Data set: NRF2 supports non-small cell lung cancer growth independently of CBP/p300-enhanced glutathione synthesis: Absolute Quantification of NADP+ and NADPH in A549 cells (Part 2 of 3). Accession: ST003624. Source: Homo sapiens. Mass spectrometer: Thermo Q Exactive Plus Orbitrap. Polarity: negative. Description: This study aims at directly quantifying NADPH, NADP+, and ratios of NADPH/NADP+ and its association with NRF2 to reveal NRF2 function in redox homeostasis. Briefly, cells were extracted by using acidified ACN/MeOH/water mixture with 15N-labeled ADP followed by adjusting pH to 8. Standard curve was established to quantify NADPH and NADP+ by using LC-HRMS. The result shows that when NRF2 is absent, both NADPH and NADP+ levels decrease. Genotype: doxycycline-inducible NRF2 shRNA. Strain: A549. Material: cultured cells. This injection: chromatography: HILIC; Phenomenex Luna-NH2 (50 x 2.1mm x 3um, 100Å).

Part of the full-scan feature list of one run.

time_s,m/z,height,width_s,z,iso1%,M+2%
134,60.017,2.7e6,1,-,-,-
134,82.954,2.7e6,2,-,-,-
135,141.017,4.9e7,4,-,-,-
135,61.989,3.8e6,5,-,-,-
135,127.002,4.3e6,3,-,-,-
136,141.017,4.9e7,3,-,-,-
136,61.018,2.4e6,2,-,-,-
139,141.017,5.0e7,2,1,0,-
139,154.948,1.3e7,9,1,0,-
139,61.989,3.7e6,4,-,-,-
140,141.017,4.6e7,4,1,0,-
140,172.088,2.4e7,5,-,-,-
140,82.954,2.6e6,3,-,-,-
140,61.018,2.5e6,1,-,-,-
141,174.993,5.1e6,5,-,-,-
141,156.057,2.6e6,5,-,-,-
142,127.002,4.4e6,3,-,-,-
142,61.989,3.5e6,2,-,-,-
143,61.989,3.4e6,1,-,-,-
143,82.954,2.4e6,3,-,-,-
144,154.948,1.4e7,7,-,-,-
144,61.989,3.7e6,6,-,-,-
145,82.954,2.3e6,4,-,-,-
145,141.017,4.6e7,2,-,-,-
145,127.002,4.2e6,2,-,-,-
145,174.993,4.7e6,5,-,-,-
147,60.017,2.5e6,4,1,2,-
148,61.018,2.3e6,1,-,-,-
148,82.954,2.1e6,3,-,-,-
148,141.017,4.5e7,3,-,-,-
148,127.002,4.0e6,4,-,-,-
149,154.948,1.4e7,5,1,0,-
150,60.017,2.4e6,4,-,-,-
150,141.017,4.6e7,5,1,5,-
150,172.088,2.0e7,14,-,-,-
150,61.989,3.6e6,4,-,-,-
150,156.057,2.2e6,7,-,-,-
150,82.954,2.0e6,4,-,-,-
151,127.002,3.8e6,4,-,-,-
152,154.948,1.4e7,2,-,-,-
153,61.989,3.3e6,2,-,-,-
154,61.989,3.4e6,2,-,-,-
154,154.948,1.5e7,4,-,-,-
154,127.002,3.7e6,2,-,-,-
155,141.017,4.4e7,4,1,4,-
156,60.017,2.6e6,4,-,-,-
157,127.002,3.8e6,4,-,-,-
158,61.989,3.3e6,3,-,-,-
158,142.021,2.1e6,19,-,-,-
158,154.948,1.6e7,3,-,-,-
158,60.017,2.4e6,3,1,1,-
159,141.017,4.3e7,2,-,-,-
159,61.989,3.3e6,2,-,-,-
159,61.018,2.4e6,2,-,-,-
160,141.017,4.2e7,2,-,-,-
162,141.017,4.1e7,1,-,-,-
162,61.989,3.2e6,1,-,-,-
162,60.017,2.3e6,5,-,-,-
162,127.002,3.7e6,3,-,-,-
162,61.989,3.3e6,2,-,-,-
163,154.948,1.5e7,3,-,-,-
163,127.002,3.4e6,1,-,-,-
164,61.018,2.4e6,5,-,-,-
164,175.043,2.1e6,9,-,-,-
166,61.989,3.1e6,5,-,-,-
167,61.018,2.3e6,1,-,-,-
168,141.017,4.3e7,5,-,-,-
168,154.948,1.5e7,4,1,0,-
168,61.018,2.4e6,3,-,-,-
168,60.017,2.4e6,11,1,3,-
169,141.017,4.1e7,2,-,-,-
169,154.948,1.5e7,2,-,-,-
170,61.989,2.8e6,2,-,-,-
170,61.018,2.2e6,2,-,-,-
171,141.017,4.1e7,8,-,-,-
171,154.948,1.6e7,4,1,0,-
171,127.002,3.4e6,4,-,-,-
172,61.989,2.9e6,5,-,-,-
175,127.002,3.4e6,4,-,-,-
175,61.018,2.3e6,1,-,-,-
175,60.017,2.1e6,1,-,-,-
175,154.948,1.7e7,4,1,0,-
176,61.989,2.7e6,3,-,-,-
176,60.017,2.3e6,3,1,3,-
179,141.017,3.9e7,2,1,5,-
179,232.925,3.4e6,43,-,-,-
179,127.002,3.1e6,1,-,-,-
179,61.989,2.5e6,1,-,-,-
180,174.041,5.5e6,2,-,-,-
180,61.989,2.6e6,7,-,-,-
181,154.948,1.8e7,5,-,-,-
181,172.958,1.2e7,56,-,-,-
181,78.959,2.4e6,2,-,-,-
181,210.029,3.4e6,3,1,5,1
181,61.989,2.4e6,1,-,-,-
183,174.041,5.9e7,2,-,-,-
184,174.041,8.2e7,2,1,8,1
184,127.002,3.2e6,3,-,-,-
185,606.076,5.7e6,3,1,18,5
185,141.017,3.9e7,7,1,5,-
185,161.046,3.8e6,2,1,7,1
186,115.004,5.1e6,2,-,-,-
186,61.018,2.2e6,2,-,-,-
186,147.030,2.6e6,3,1,5,1
187,174.993,2.3e6,7,-,-,-
187,117.020,5.4e6,4,1,4,1
187,565.049,4.7e6,3,1,19,4
187,60.017,2.6e6,13,-,-,-
188,133.015,1.6e8,3,1,4,1
188,115.004,1.1e7,3,1,4,1
188,71.014,3.5e6,2,1,3,-
188,89.025,2.1e6,2,1,4,-
189,71.014,2.3e6,7,-,-,-
189,101.025,3.2e6,1,-,-,-
189,127.002,3.1e6,7,-,-,-
190,154.948,1.6e7,3,1,0,-
190,129.020,2.6e6,11,-,-,-
190,96.960,2.3e6,1,-,-,-
191,60.017,2.1e6,1,1,4,-
191,145.015,1.8e7,3,1,6,1
192,141.017,3.7e7,2,-,-,-
192,96.960,4.1e6,2,-,-,-
192,154.948,1.5e7,2,-,-,-
194,60.017,2.1e6,1,-,-,-
194,172.958,1.2e7,13,1,0,7
194,305.069,2.1e6,3,2,24,-
194,611.146,2.0e6,3,1,22,8
195,154.948,1.8e7,8,1,0,7
195,232.925,4.0e6,12,-,-,-
195,232.979,3.0e6,13,-,-,-
195,60.017,2.2e6,3,-,-,-
195,174.993,2.3e6,7,-,-,-
195,61.018,2.1e6,2,-,-,-
196,127.002,3.1e6,3,-,-,-
197,78.959,2.1e6,1,-,-,-
198,96.970,4.0e6,1,-,-,-
200,78.959,1.3e7,2,-,-,-
201,145.015,6.2e6,2,1,5,1
201,101.025,3.0e6,1,1,5,-
201,165.020,2.8e6,7,1,8,-
201,78.959,5.6e7,2,-,-,-
201,234.914,9.7e6,2,-,-,-
201,252.925,5.1e6,1,-,-,-
201,353.049,2.4e6,2,1,17,5
201,312.892,2.4e6,1,-,-,-
201,294.881,2.4e6,1,-,-,-
202,96.961,2.1e6,1,-,-,-
204,78.959,1.2e8,3,1,0,-
204,112.938,2.8e6,3,-,-,-
205,194.947,4.2e7,7,1,0,2
205,292.924,1.1e7,6,-,-,-
205,174.947,1.0e7,9,-,-,-
205,178.973,7.4e6,9,1,2,-
205,216.929,5.0e6,7,-,-,-
205,78.959,1.2e8,2,-,-,-
205,96.970,1.1e8,4,-,-,-
205,176.936,1.4e7,7,1,0,1
207,96.970,1.0e8,4,1,0,-
207,196.895,2.8e6,6,-,-,-
207,78.959,1.1e8,3,-,-,-
207,254.959,3.7e6,10,1,4,2
207,127.002,2.2e6,2,-,-,-
208,60.017,2.5e6,16,1,3,-
208,254.914,5.1e6,9,-,-,-
208,334.880,2.7e6,7,1,4,6
208,236.903,8.3e6,8,-,-,-
208,314.881,2.8e6,9,-,-,-
208,296.870,2.8e6,4,-,-,-
209,78.959,8.0e7,3,-,-,-
210,234.914,9.3e6,2,-,-,-
210,252.925,5.9e6,2,-,-,-
210,312.892,2.8e6,2,-,-,-
210,294.881,2.6e6,2,-,-,-
210,330.902,2.2e6,2,1,16,9
210,145.015,2.7e6,2,1,5,-
211,141.017,3.4e7,10,-,-,-
211,154.948,1.4e7,2,1,0,-
212,127.002,2.7e6,3,-,-,-
213,78.959,8.0e6,1,-,-,-
215,141.017,3.5e7,5,-,-,-
215,127.002,2.8e6,4,-,-,-
215,174.993,2.7e6,19,-,-,-
215,61.018,2.1e6,4,-,-,-
217,99.926,2.3e6,2,-,-,-
218,60.017,2.0e6,9,1,3,-
218,194.906,2.1e7,4,-,-,-
218,116.929,1.1e7,4,-,-,-
218,272.884,5.6e6,4,-,-,-
218,195.906,3.4e6,4,1,8,3
218,99.926,3.2e6,3,-,-,-
218,176.896,2.3e6,4,-,-,-
222,127.002,2.7e6,3,-,-,-
225,154.948,1.9e7,16,-,-,-
225,141.017,3.4e7,1,-,-,-
226,172.958,1.3e7,17,-,-,-
226,303.084,2.3e6,3,1,12,2
228,127.002,2.6e6,2,-,-,-
230,154.948,2.0e7,8,-,-,-
230,172.958,1.3e7,7,1,0,-
230,155.947,2.1e6,2,-,-,-
230,174.993,2.2e6,4,-,-,-
231,191.020,1.7e7,3,1,7,1
232,141.017,3.2e7,3,-,-,-
232,61.018,2.0e6,3,-,-,-
232,127.002,2.5e6,8,-,-,-
232,174.993,2.0e6,3,-,-,-
235,141.017,3.1e7,4,-,-,-
237,154.948,1.9e7,1,-,-,-
239,141.017,3.0e7,4,1,0,-
239,127.002,2.4e6,2,-,-,-
241,127.002,2.3e6,1,-,-,-
243,141.017,3.0e7,5,-,-,-
243,154.948,1.8e7,8,-,-,-
244,172.088,2.5e6,6,-,-,-
244,127.002,2.4e6,4,-,-,-
245,173.009,2.9e6,3,1,7,1
248,154.948,1.9e7,2,-,-,-
250,141.017,3.1e7,4,-,-,-
250,172.088,2.5e6,3,-,-,-
250,127.002,2.4e6,5,-,-,-
252,154.948,1.8e7,3,-,-,-
252,172.088,2.4e6,21,-,-,-
253,141.017,3.1e7,3,-,-,-
253,127.002,2.3e6,3,-,-,-
254,141.017,3.1e7,2,-,-,-
254,172.958,1.4e7,64,-,-,-
255,154.948,1.9e7,3,-,-,-
255,127.002,2.3e6,2,-,-,-
258,141.017,3.1e7,4,-,-,-
258,154.948,1.9e7,3,-,-,-
258,127.002,2.3e6,3,-,-,-
260,127.002,2.3e6,2,-,-,-
261,154.948,1.8e7,2,-,-,-
262,127.002,2.2e6,1,-,-,-
264,127.002,2.3e6,2,-,-,-
265,141.017,3.1e7,6,-,-,-
265,154.948,1.7e7,2,-,-,-
268,141.017,3.1e7,4,1,5,-
269,154.948,1.9e7,3,-,-,-
271,141.017,2.9e7,1,1,5,-
271,127.002,2.3e6,2,-,-,-
273,141.017,3.0e7,2,-,-,-
273,127.002,2.2e6,7,-,-,-
273,172.088,2.2e6,4,-,-,-
273,154.948,1.8e7,2,-,-,-
277,172.088,2.2e6,3,-,-,-
280,320.063,1.1e7,4,1,12,2
280,154.948,2.0e7,3,-,-,-
280,302.052,2.8e6,4,1,12,2
280,342.045,2.3e6,4,-,-,-
280,155.947,2.1e6,4,-,-,-
280,141.017,3.1e7,3,-,-,-
280,127.002,2.2e6,6,-,-,-
280,172.088,2.2e6,3,-,-,-
284,141.017,3.1e7,3,-,-,-
285,154.948,1.7e7,1,-,-,-
286,127.002,2.3e6,2,-,-,-
286,172.088,2.1e6,2,-,-,-
287,154.948,1.9e7,2,-,-,-
289,127.002,2.1e6,3,-,-,-
291,154.948,1.7e7,4,-,-,-
292,141.017,3.0e7,5,1,4,-
292,154.948,1.8e7,4,-,-,-
292,127.002,2.1e6,1,-,-,-
294,127.002,2.0e6,1,-,-,-
296,141.017,3.1e7,4,-,-,-
296,172.088,2.1e6,12,-,-,-
297,154.948,1.8e7,1,-,-,-
297,174.993,2.2e6,21,-,-,-
297,127.002,2.2e6,4,-,-,-
299,154.948,1.7e7,2,-,-,-
301,172.088,2.1e6,2,-,-,-
301,154.948,1.7e7,2,-,-,-
303,141.017,3.1e7,1,-,-,-
303,154.948,1.8e7,4,-,-,-
303,172.088,2.1e6,1,-,-,-
303,174.993,2.2e6,7,-,-,-
303,127.002,2.1e6,3,-,-,-
304,141.017,3.2e7,3,-,-,-
304,172.088,2.2e6,2,-,-,-
305,172.088,2.1e6,1,-,-,-
305,127.002,2.0e6,1,-,-,-
308,141.017,3.1e7,3,1,4,-
308,154.948,1.9e7,5,-,-,-
309,174.993,2.2e6,5,-,-,-
310,141.017,2.8e7,1,-,-,-
314,141.017,3.0e7,3,1,5,-
314,154.948,1.8e7,3,-,-,-
314,174.993,2.3e6,4,-,-,-
315,127.002,2.1e6,10,-,-,-
315,172.088,2.1e6,6,-,-,-
317,141.017,3.2e7,2,-,-,-
319,154.948,1.8e7,5,-,-,-
319,127.002,2.2e6,3,-,-,-
321,172.088,2.1e6,2,-,-,-
322,141.017,3.2e7,3,-,-,-
322,172.958,1.3e7,28,1,0,-
322,127.002,2.1e6,2,-,-,-
323,154.948,1.8e7,3,-,-,-
323,174.993,2.2e6,12,-,-,-
324,172.088,2.1e6,5,-,-,-
324,141.017,3.1e7,2,-,-,-
324,127.002,2.1e6,4,-,-,-
325,141.017,3.0e7,5,-,-,-
327,154.948,1.8e7,4,-,-,-
327,172.088,2.1e6,3,-,-,-
329,127.002,2.1e6,7,-,-,-
330,141.017,3.0e7,5,-,-,-
333,174.993,2.3e6,4,-,-,-
333,172.088,2.1e6,7,-,-,-
333,60.017,2.1e6,4,-,-,-
334,154.948,1.8e7,6,1,0,-
336,141.017,3.0e7,2,-,-,-
336,127.002,2.1e6,2,-,-,-
337,172.088,2.1e6,1,-,-,-
338,141.017,3.0e7,3,1,5,-
338,127.002,2.1e6,3,-,-,-
338,172.088,2.1e6,3,-,-,-
339,154.948,1.8e7,4,-,-,-
340,174.993,2.4e6,5,-,-,-
341,141.017,3.0e7,2,-,-,-
343,127.002,2.1e6,3,-,-,-
343,172.088,2.0e6,3,-,-,-
343,141.017,3.0e7,3,-,-,-
345,141.017,3.1e7,3,-,-,-
347,127.002,2.1e6,7,-,-,-
347,172.088,2.1e6,3,-,-,-
347,61.018,2.0e6,4,-,-,-
347,141.017,3.1e7,2,-,-,-
347,154.948,1.8e7,4,-,-,-
347,505.989,4.5e6,12,1,11,3
351,154.948,1.7e7,3,-,-,-
351,141.017,3.0e7,2,1,5,-
352,141.017,3.1e7,3,1,4,-
353,172.088,2.1e6,8,-,-,-
353,154.948,1.7e7,3,-,-,-
356,141.017,3.1e7,2,1,5,-
358,154.948,1.8e7,2,-,-,-
358,141.017,3.1e7,4,-,-,-
358,172.958,1.2e7,27,1,0,-
358,172.088,2.1e6,2,-,-,-
359,127.002,2.1e6,2,-,-,-
360,154.948,1.7e7,2,-,-,-
362,174.993,2.3e6,3,-,-,-
363,61.018,2.1e6,4,-,-,-
363,127.002,2.0e6,4,-,-,-
363,141.017,3.1e7,6,1,5,-
364,127.002,2.1e6,2,-,-,-
368,154.948,1.8e7,3,-,-,-
368,174.993,2.5e6,5,-,-,-
370,154.948,1.8e7,3,-,-,-
370,141.017,3.2e7,3,-,-,-
370,127.002,2.0e6,3,-,-,-
372,141.017,3.1e7,3,1,5,-
375,141.017,3.2e7,1,-,-,-
375,154.948,1.8e7,4,-,-,-
375,172.088,2.2e6,11,-,-,-
378,154.948,1.6e7,3,-,-,-
378,172.088,2.1e6,5,-,-,-
378,127.002,2.0e6,9,-,-,-
379,154.948,1.7e7,3,-,-,-
380,141.017,3.0e7,4,-,-,-
382,174.993,2.5e6,15,-,-,-
384,174.993,2.4e6,4,-,-,-
385,141.017,3.1e7,3,-,-,-
385,172.088,2.1e6,4,-,-,-
385,127.002,2.1e6,3,-,-,-
388,154.948,1.7e7,3,-,-,-
388,141.017,3.2e7,4,-,-,-
392,141.017,3.3e7,4,-,-,-
392,154.948,1.8e7,8,-,-,-
392,174.993,2.4e6,7,-,-,-
392,172.088,2.2e6,9,-,-,-
394,127.002,2.0e6,3,-,-,-
399,141.017,3.0e7,3,-,-,-
401,61.018,2.0e6,5,-,-,-
402,141.017,3.2e7,4,-,-,-
402,174.993,2.4e6,21,-,-,-
402,172.088,2.1e6,8,-,-,-
405,141.017,3.0e7,3,-,-,-
406,154.948,1.7e7,3,-,-,-
408,141.017,3.1e7,3,-,-,-
410,141.017,3.1e7,1,-,-,-
410,154.948,1.7e7,5,-,-,-
412,141.017,3.1e7,2,-,-,-
413,141.017,3.0e7,4,-,-,-
413,154.948,1.6e7,2,-,-,-
413,329.031,3.8e6,11,1,17,2
413,60.017,2.0e6,4,1,3,-
414,164.012,2.8e6,8,2,19,-
415,172.088,2.1e6,11,-,-,-
416,154.948,1.7e7,3,-,-,-
420,141.017,3.0e7,3,-,-,-
420,174.993,2.4e6,3,-,-,-
422,141.017,3.0e7,3,-,-,-
425,141.017,3.1e7,2,-,-,-
425,172.088,2.1e6,8,-,-,-
426,154.948,1.7e7,6,-,-,-
429,141.017,3.0e7,2,-,-,-
432,154.948,1.7e7,6,-,-,-
